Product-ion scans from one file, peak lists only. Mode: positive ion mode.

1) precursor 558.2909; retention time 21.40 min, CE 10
Peak m/z & I \\
347.220 & 100 \\
365.230 & 4 \\
381.314 & 9 \\
517.091 & 3 \\
539.336 & 4 \\

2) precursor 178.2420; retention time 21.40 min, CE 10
Peak m/z & I \\
95.086 & 4 \\
96.961 & 9 \\
114.971 & 32 \\
119.086 & 9 \\
121.101 & 6 \\
133.101 & 7 \\
137.082 & 12 \\
137.096 & 8 \\
137.964 & 29 \\
137.988 & 100 \\
155.975 & 60 \\
161.096 & 9 \\
161.133 & 11 \\

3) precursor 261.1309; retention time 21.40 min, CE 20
Peak m/z & I \\
90.976 & 1 \\
237.908 & 1 \\
261.131 & 100 \\

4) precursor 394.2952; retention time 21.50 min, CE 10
Peak m/z & I \\
393.208 & 1 \\
393.227 & 1 \\
393.283 & 2 \\
394.212 & 1 \\
394.295 & 100 \\
394.345 & 2 \\

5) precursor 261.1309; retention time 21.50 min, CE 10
Peak m/z & I \\
237.908 & 1 \\
261.131 & 100 \\

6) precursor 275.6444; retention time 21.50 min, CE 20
Peak m/z & I \\
81.069 & 16 \\
95.085 & 22 \\
99.987 & 16 \\
104.106 & 50 \\
109.101 & 16 \\
117.997 & 12 \\
121.101 & 12 \\
123.116 & 11 \\
147.116 & 11 \\
169.045 & 19 \\
171.032 & 12 \\
171.119 & 15 \\
184.073 & 45 \\
189.043 & 25 \\
210.950 & 65 \\
211.064 & 16 \\
211.984 & 36 \\
212.059 & 13 \\
228.961 & 38 \\
229.995 & 36 \\
240.099 & 100 \\
241.102 & 13 \\
247.133 & 42 \\
252.872 & 18 \\
253.074 & 19 \\
257.153 & 13 \\
257.190 & 25 \\
267.141 & 28 \\

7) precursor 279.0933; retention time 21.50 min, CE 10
Peak m/z & I \\
80.948 & 1 \\
149.023 & 1 \\
238.053 & 1 \\
256.063 & 2 \\
279.093 & 100 \\

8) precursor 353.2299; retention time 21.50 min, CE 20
Peak m/z & I \\
72.081 & 11 \\
90.091 & 1 \\
95.085 & 2 \\
109.101 & 1 \\
121.101 & 1 \\
123.042 & 1 \\
123.080 & 1 \\
171.120 & 4 \\
172.123 & 1 \\
173.117 & 3 \\
184.073 & 1 \\
250.065 & 1 \\
307.263 & 2 \\
309.279 & 1 \\
312.148 & 2 \\
312.325 & 1 \\
317.211 & 1 \\
353.230 & 100 \\

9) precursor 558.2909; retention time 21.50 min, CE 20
Peak m/z & I \\
104.106 & 12 \\
165.090 & 6 \\
184.072 & 8 \\
329.210 & 9 \\
347.221 & 100 \\
348.224 & 12 \\
383.276 & 8 \\
383.330 & 4 \\
540.307 & 8 \\

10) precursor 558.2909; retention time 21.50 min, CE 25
Peak m/z & I \\
104.106 & 31 \\
165.090 & 20 \\
177.127 & 3 \\
184.073 & 30 \\
203.106 & 6 \\
205.122 & 5 \\
311.200 & 8 \\
319.190 & 4 \\
329.211 & 32 \\
330.214 & 4 \\
347.221 & 100 \\
348.225 & 13 \\
381.316 & 3 \\
383.219 & 6 \\
383.276 & 9 \\
383.330 & 5 \\
499.242 & 4 \\
540.308 & 8 \\

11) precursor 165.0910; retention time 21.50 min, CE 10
Peak m/z & I \\
81.070 & 1 \\
95.086 & 1 \\
100.025 & 1 \\
105.070 & 1 \\
109.101 & 1 \\
119.086 & 1 \\
120.081 & 3 \\
123.040 & 1 \\
125.000 & 1 \\
137.096 & 2 \\
141.051 & 1 \\
142.026 & 1 \\
142.978 & 1 \\
147.117 & 1 \\
165.091 & 100 \\

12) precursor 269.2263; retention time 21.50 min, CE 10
Peak m/z & I \\
81.069 & 1 \\
95.085 & 1 \\
109.101 & 1 \\
123.116 & 1 \\
135.116 & 1 \\
145.101 & 1 \\
159.116 & 1 \\
173.132 & 1 \\
187.148 & 1 \\
199.148 & 1 \\
209.117 & 2 \\
213.163 & 1 \\
228.032 & 1 \\
228.117 & 1 \\
228.232 & 2 \\
251.128 & 8 \\
251.164 & 2 \\
251.180 & 1 \\
251.200 & 5 \\
252.131 & 1 \\
269.226 & 100 \\

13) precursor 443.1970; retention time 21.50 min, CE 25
Peak m/z & I \\
89.060 & 13 \\
95.085 & 9 \\
104.107 & 19 \\
109.101 & 7 \\
121.065 & 7 \\
133.086 & 11 \\
165.090 & 7 \\
184.073 & 15 \\
228.044 & 23 \\
244.039 & 30 \\
245.048 & 14 \\
249.112 & 7 \\
251.180 & 9 \\
254.888 & 7 \\
262.050 & 44 \\
267.229 & 31 \\
286.074 & 100 \\
287.076 & 9 \\
333.257 & 8 \\
337.833 & 10 \\
350.864 & 13 \\
351.268 & 7 \\
355.806 & 35 \\
366.148 & 9 \\
373.818 & 11 \\
378.822 & 8 \\
384.160 & 34 \\
426.300 & 18 \\

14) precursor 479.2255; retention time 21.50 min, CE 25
Peak m/z & I \\
95.086 & 5 \\
109.101 & 4 \\
124.076 & 7 \\
126.022 & 7 \\
153.999 & 4 \\
180.102 & 7 \\
184.074 & 6 \\
199.021 & 5 \\
207.101 & 4 \\
217.032 & 13 \\
252.196 & 4 \\
254.888 & 6 \\
285.184 & 10 \\
303.172 & 4 \\
303.193 & 83 \\
303.232 & 5 \\
304.196 & 11 \\
337.252 & 5 \\
338.124 & 12 \\
354.119 & 14 \\
355.166 & 7 \\
356.134 & 100 \\
357.137 & 15 \\
461.190 & 7 \\
461.249 & 4 \\
462.200 & 4 \\
462.269 & 9 \\
479.227 & 13 \\

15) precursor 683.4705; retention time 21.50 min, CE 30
Peak m/z & I \\
70.065 & 46 \\
72.081 & 15 \\
74.060 & 12 \\
84.045 & 19 \\
84.081 & 45 \\
86.097 & 100 \\
101.071 & 16 \\
102.055 & 16 \\
104.107 & 9 \\
110.071 & 12 \\
120.081 & 8 \\
129.102 & 48 \\
130.050 & 11 \\
136.076 & 24 \\
147.077 & 17 \\
184.073 & 31 \\
215.139 & 34 \\
230.114 & 11 \\
230.150 & 8 \\
243.134 & 27 \\
248.124 & 9 \\
265.118 & 7 \\
353.230 & 92 \\
354.234 & 8 \\
371.228 & 20 \\
389.163 & 11 \\
398.203 & 18 \\
409.187 & 19 \\

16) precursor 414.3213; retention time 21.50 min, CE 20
Peak m/z & I \\
60.079 & 2 \\
76.038 & 1 \\
81.068 & 1 \\
85.027 & 4 \\
89.058 & 3 \\
109.100 & 1 \\
133.085 & 3 \\
135.115 & 1 \\
145.048 & 2 \\
147.100 & 1 \\
158.080 & 1 \\
161.132 & 1 \\
165.090 & 1 \\
175.147 & 1 \\
177.111 & 1 \\
184.072 & 1 \\
201.163 & 1 \\
211.205 & 1 \\
215.178 & 1 \\
217.194 & 1 \\
243.210 & 1 \\
271.154 & 7 \\
272.157 & 1 \\
321.257 & 1 \\
339.268 & 3 \\
355.247 & 1 \\
391.036 & 1 \\
414.323 & 100 \\

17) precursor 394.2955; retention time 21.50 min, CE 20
Peak m/z & I \\
60.081 & 5 \\
81.070 & 2 \\
85.028 & 14 \\
95.085 & 2 \\
107.085 & 1 \\
109.101 & 2 \\
121.101 & 2 \\
149.023 & 1 \\
150.027 & 1 \\
155.010 & 4 \\
157.049 & 2 \\
184.073 & 16 \\
189.164 & 2 \\
191.179 & 3 \\
209.115 & 1 \\
215.179 & 2 \\
218.081 & 2 \\
233.190 & 1 \\
292.134 & 1 \\
304.133 & 2 \\
316.133 & 2 \\
334.143 & 1 \\
353.232 & 10 \\
354.234 & 2 \\
354.372 & 1 \\
371.227 & 4 \\
377.285 & 1 \\
394.295 & 100 \\

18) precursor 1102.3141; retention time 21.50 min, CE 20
Peak m/z & I \\
70.064 & 19 \\
72.080 & 48 \\
84.044 & 19 \\
86.096 & 56 \\
101.070 & 17 \\
120.080 & 90 \\
121.083 & 9 \\
129.102 & 23 \\
130.049 & 35 \\
136.075 & 79 \\
137.078 & 7 \\
141.101 & 7 \\
147.076 & 64 \\
169.096 & 13 \\
201.122 & 7 \\
219.148 & 9 \\
229.117 & 10 \\
230.113 & 15 \\
234.123 & 7 \\
248.123 & 69 \\
249.127 & 8 \\
270.144 & 26 \\
283.143 & 8 \\
311.139 & 8 \\
398.203 & 25 \\
416.213 & 100 \\
417.217 & 21 \\
440.213 & 20 \\

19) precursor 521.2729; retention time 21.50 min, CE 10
Peak m/z & I \\
104.107 & 1 \\
184.073 & 4 \\
345.240 & 6 \\
481.078 & 1 \\
511.864 & 2 \\
512.365 & 2 \\
521.272 & 100 \\

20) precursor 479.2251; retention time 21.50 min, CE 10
Peak m/z & I \\
285.184 & 4 \\
303.193 & 9 \\
303.231 & 2 \\
304.197 & 1 \\
337.273 & 9 \\
338.276 & 2 \\
339.289 & 1 \\
397.143 & 1 \\
439.066 & 1 \\
461.219 & 1 \\
461.254 & 1 \\
462.268 & 2 \\
479.225 & 100 \\

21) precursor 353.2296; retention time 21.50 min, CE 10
Peak m/z & I \\
72.081 & 1 \\
312.148 & 4 \\
312.325 & 1 \\
329.921 & 1 \\
331.113 & 1 \\
335.221 & 1 \\
337.220 & 1 \\
353.230 & 100 \\

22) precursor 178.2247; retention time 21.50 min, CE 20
Peak m/z & I \\
55.935 & 7 \\
81.070 & 5 \\
82.065 & 5 \\
93.070 & 4 \\
95.086 & 6 \\
105.070 & 5 \\
107.086 & 5 \\
109.101 & 4 \\
114.971 & 100 \\
119.086 & 11 \\
121.101 & 8 \\
123.055 & 3 \\
127.980 & 14 \\
132.959 & 4 \\
133.101 & 7 \\
135.117 & 5 \\
136.076 & 4 \\
137.071 & 4 \\
137.096 & 7 \\
137.988 & 29 \\
145.990 & 15 \\
150.091 & 5 \\
151.087 & 4 \\
151.123 & 4 \\
155.975 & 34 \\
160.076 & 3 \\
161.096 & 4 \\
161.132 & 6 \\

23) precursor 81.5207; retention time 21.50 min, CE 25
Peak m/z & I \\
53.039 & 27 \\
54.034 & 22 \\
55.054 & 10 \\
56.965 & 100 \\
65.039 & 4 \\
67.042 & 9 \\
70.013 & 4 \\
79.018 & 9 \\
79.054 & 38 \\

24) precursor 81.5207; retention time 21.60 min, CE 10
Peak m/z & I \\
53.039 & 5 \\
54.034 & 30 \\
55.054 & 5 \\
56.965 & 100 \\
70.013 & 16 \\
79.018 & 77 \\
79.054 & 12 \\

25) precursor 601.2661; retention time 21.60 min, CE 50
Peak m/z & I \\
198.115 & 4 \\
211.123 & 4 \\
212.131 & 8 \\
225.102 & 12 \\
226.110 & 4 \\
227.118 & 4 \\
239.118 & 9 \\
240.126 & 9 \\
241.133 & 4 \\
243.113 & 22 \\
254.117 & 5 \\
255.112 & 8 \\
257.128 & 9 \\
271.144 & 39 \\
272.147 & 3 \\
284.115 & 10 \\
285.123 & 12 \\
299.139 & 100 \\
300.143 & 9 \\

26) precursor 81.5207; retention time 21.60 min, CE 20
Peak m/z & I \\
53.039 & 20 \\
54.034 & 14 \\
55.054 & 9 \\
56.965 & 100 \\
67.042 & 5 \\
70.013 & 5 \\
79.018 & 11 \\
79.054 & 27 \\

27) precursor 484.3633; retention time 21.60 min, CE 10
Peak m/z & I \\
309.278 & 1 \\
359.206 & 2 \\
390.198 & 2 \\
484.362 & 100 \\

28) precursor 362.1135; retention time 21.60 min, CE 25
Peak m/z & I \\
57.070 & 8 \\
157.019 & 7 \\
159.969 & 75 \\
171.034 & 9 \\
177.980 & 97 \\
191.011 & 14 \\
200.996 & 14 \\
201.047 & 26 \\
211.066 & 11 \\
213.081 & 40 \\
216.044 & 10 \\
229.076 & 13 \\
233.035 & 7 \\
236.128 & 11 \\
256.086 & 8 \\
257.071 & 11 \\
275.082 & 100 \\
293.092 & 30 \\
297.113 & 13 \\
303.076 & 38 \\
305.084 & 12 \\
315.127 & 11 \\
316.109 & 12 \\
320.107 & 14 \\
323.094 & 10 \\
334.119 & 18 \\
338.063 & 10 \\
338.117 & 15 \\

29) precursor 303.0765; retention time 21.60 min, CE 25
Peak m/z & I \\
57.070 & 6 \\
115.979 & 17 \\
131.974 & 38 \\
132.982 & 27 \\
133.990 & 8 \\
143.003 & 11 \\
149.985 & 17 \\
155.998 & 7 \\
157.019 & 12 \\
159.969 & 87 \\
170.039 & 4 \\
171.034 & 12 \\
177.980 & 100 \\
185.050 & 6 \\
185.985 & 13 \\
198.034 & 7 \\
200.996 & 17 \\
203.995 & 13 \\
208.883 & 10 \\
211.066 & 16 \\
213.081 & 5 \\
216.044 & 12 \\
226.894 & 23 \\
229.076 & 12 \\
233.035 & 6 \\
256.890 & 5 \\
275.082 & 8 \\
280.868 & 5 \\

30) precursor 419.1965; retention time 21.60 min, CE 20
Peak m/z & I \\
115.054 & 100 \\
116.058 & 6 \\
117.070 & 5 \\
133.065 & 4 \\
143.049 & 7 \\
161.060 & 6 \\
184.073 & 21 \\
189.091 & 42 \\
190.094 & 4 \\
345.160 & 6 \\

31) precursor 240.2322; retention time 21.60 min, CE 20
Peak m/z & I \\
57.070 & 1 \\
81.070 & 1 \\
89.060 & 4 \\
90.063 & 1 \\
95.086 & 1 \\
109.101 & 1 \\
133.086 & 2 \\
134.089 & 1 \\
158.928 & 1 \\
171.117 & 1 \\
176.972 & 1 \\
181.086 & 1 \\
183.174 & 1 \\
185.132 & 1 \\
199.148 & 1 \\
225.102 & 1 \\
240.232 & 100 \\

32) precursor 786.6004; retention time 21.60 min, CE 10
Peak m/z & I \\
184.073 & 80 \\
185.076 & 2 \\
786.600 & 100 \\

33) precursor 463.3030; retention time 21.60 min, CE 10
Peak m/z & I \\
97.102 & 1 \\
171.137 & 3 \\
234.782 & 1 \\
235.206 & 3 \\
253.215 & 5 \\
346.918 & 1 \\
348.983 & 1 \\
424.193 & 1 \\
441.991 & 1 \\
463.303 & 100 \\

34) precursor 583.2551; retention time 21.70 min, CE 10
Peak m/z & I \\
582.246 & 2 \\
583.255 & 100 \\

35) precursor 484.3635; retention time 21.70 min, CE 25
Peak m/z & I \\
58.064 & 1 \\
60.080 & 5 \\
71.085 & 2 \\
81.069 & 1 \\
84.080 & 2 \\
85.027 & 3 \\
85.100 & 1 \\
89.059 & 5 \\
104.106 & 1 \\
109.100 & 1 \\
121.064 & 2 \\
129.101 & 2 \\
133.085 & 5 \\
135.116 & 3 \\
137.095 & 1 \\
144.101 & 1 \\
148.003 & 3 \\
149.132 & 1 \\
165.090 & 3 \\
184.073 & 3 \\
209.116 & 1 \\
291.231 & 2 \\
305.247 & 10 \\
306.250 & 1 \\
389.268 & 2 \\
390.197 & 2 \\
407.279 & 6 \\
484.362 & 100 \\

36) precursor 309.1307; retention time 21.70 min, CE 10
Peak m/z & I \\
289.154 & 1 \\
291.195 & 3 \\
309.131 & 100 \\

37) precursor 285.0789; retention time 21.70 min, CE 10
Peak m/z & I \\
285.079 & 100 \\

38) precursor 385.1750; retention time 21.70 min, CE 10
Peak m/z & I \\
349.200 & 1 \\
367.157 & 1 \\
368.243 & 1 \\
385.175 & 100 \\

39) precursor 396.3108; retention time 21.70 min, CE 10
Peak m/z & I \\
395.241 & 1 \\
396.311 & 100 \\

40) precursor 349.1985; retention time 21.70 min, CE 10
Peak m/z & I \\
349.199 & 100 \\

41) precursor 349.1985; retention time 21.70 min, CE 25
Peak m/z & I \\
171.120 & 1 \\
349.199 & 100 \\

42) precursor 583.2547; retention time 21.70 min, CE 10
Peak m/z & I \\
582.246 & 2 \\
583.255 & 100 \\

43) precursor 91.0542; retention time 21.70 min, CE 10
Peak m/z & I \\
65.039 & 1 \\
91.054 & 100 \\

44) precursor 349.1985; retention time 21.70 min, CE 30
Peak m/z & I \\
133.104 & 1 \\
171.120 & 1 \\
279.120 & 1 \\
349.199 & 100 \\

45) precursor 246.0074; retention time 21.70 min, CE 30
Peak m/z & I \\
55.933 & 4 \\
56.964 & 47 \\
69.069 & 3 \\
81.069 & 4 \\
86.096 & 6 \\
93.069 & 3 \\
95.085 & 5 \\
96.960 & 5 \\
104.987 & 6 \\
105.069 & 4 \\
114.971 & 100 \\
119.085 & 4 \\
132.982 & 34 \\
133.101 & 4 \\
135.945 & 5 \\
137.987 & 10 \\
153.956 & 6 \\
155.997 & 4 \\
176.972 & 61 \\
178.979 & 4 \\
180.994 & 7 \\
194.982 & 30 \\
197.012 & 17 \\
198.968 & 3 \\
215.023 & 6 \\
217.998 & 6 \\
222.991 & 4 \\
241.002 & 6 \\

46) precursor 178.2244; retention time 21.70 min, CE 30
Peak m/z & I \\
55.935 & 51 \\
81.070 & 13 \\
82.065 & 10 \\
91.054 & 8 \\
93.070 & 10 \\
95.086 & 8 \\
105.070 & 11 \\
109.969 & 8 \\
114.972 & 100 \\
117.057 & 18 \\
119.086 & 12 \\
121.101 & 8 \\
127.980 & 26 \\
132.959 & 20 \\
136.088 & 11 \\
137.003 & 7 \\
137.096 & 21 \\
137.987 & 9 \\
138.011 & 45 \\
144.068 & 38 \\
145.990 & 21 \\
151.018 & 17 \\
152.026 & 11 \\
152.062 & 36 \\
155.975 & 11 \\
164.013 & 8 \\
165.998 & 21 \\
169.065 & 43 \\

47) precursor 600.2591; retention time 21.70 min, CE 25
Peak m/z & I \\
87.044 & 3 \\
89.060 & 7 \\
104.107 & 5 \\
133.086 & 13 \\
177.112 & 4 \\
184.073 & 4 \\
195.123 & 3 \\
199.021 & 3 \\
253.133 & 5 \\
285.123 & 5 \\
287.139 & 5 \\
299.139 & 20 \\
300.143 & 5 \\
301.119 & 4 \\
313.118 & 8 \\
314.124 & 4 \\
315.133 & 4 \\
327.135 & 4 \\
407.337 & 8 \\
415.254 & 5 \\
499.233 & 5 \\
509.218 & 3 \\
527.227 & 5 \\
538.254 & 3 \\
581.239 & 6 \\
582.244 & 12 \\
583.253 & 4 \\
600.257 & 100 \\

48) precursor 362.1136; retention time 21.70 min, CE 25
Peak m/z & I \\
57.070 & 10 \\
95.085 & 8 \\
157.019 & 7 \\
159.969 & 78 \\
171.034 & 8 \\
177.980 & 100 \\
191.012 & 9 \\
200.996 & 11 \\
211.065 & 15 \\
213.081 & 36 \\
216.045 & 12 \\
229.076 & 13 \\
232.118 & 10 \\
233.034 & 8 \\
236.128 & 46 \\
237.132 & 8 \\
252.873 & 47 \\
257.071 & 9 \\
275.082 & 82 \\
275.889 & 21 \\
276.084 & 9 \\
293.092 & 30 \\
293.899 & 61 \\
299.117 & 28 \\
303.076 & 37 \\
316.110 & 8 \\
317.127 & 7 \\
334.119 & 18 \\

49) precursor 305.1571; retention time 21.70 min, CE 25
Peak m/z & I \\
81.071 & 77 \\
95.087 & 89 \\
109.103 & 60 \\
121.104 & 50 \\
135.120 & 51 \\
208.877 & 88 \\
208.889 & 100 \\
209.877 & 65 \\
209.890 & 65 \\
235.862 & 68 \\
235.878 & 58 \\
253.872 & 83 \\
253.890 & 75 \\
281.848 & 48 \\

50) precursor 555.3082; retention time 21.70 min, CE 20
Peak m/z & I \\
86.097 & 8 \\
104.107 & 100 \\
105.110 & 6 \\
184.073 & 20 \\
313.273 & 6 \\
373.235 & 7 \\
497.227 & 72 \\
518.324 & 9 \\
525.771 & 5 \\
538.330 & 4 \\
555.308 & 74 \\

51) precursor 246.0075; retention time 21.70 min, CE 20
Peak m/z & I \\
56.964 & 12 \\
114.971 & 17 \\
132.982 & 21 \\
176.972 & 100 \\
180.994 & 5 \\
194.982 & 53 \\
197.012 & 12 \\
204.967 & 27 \\
215.023 & 5 \\
217.998 & 10 \\
222.978 & 5 \\
222.991 & 17 \\
241.002 & 32 \\

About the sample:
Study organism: Homo sapiens
Title: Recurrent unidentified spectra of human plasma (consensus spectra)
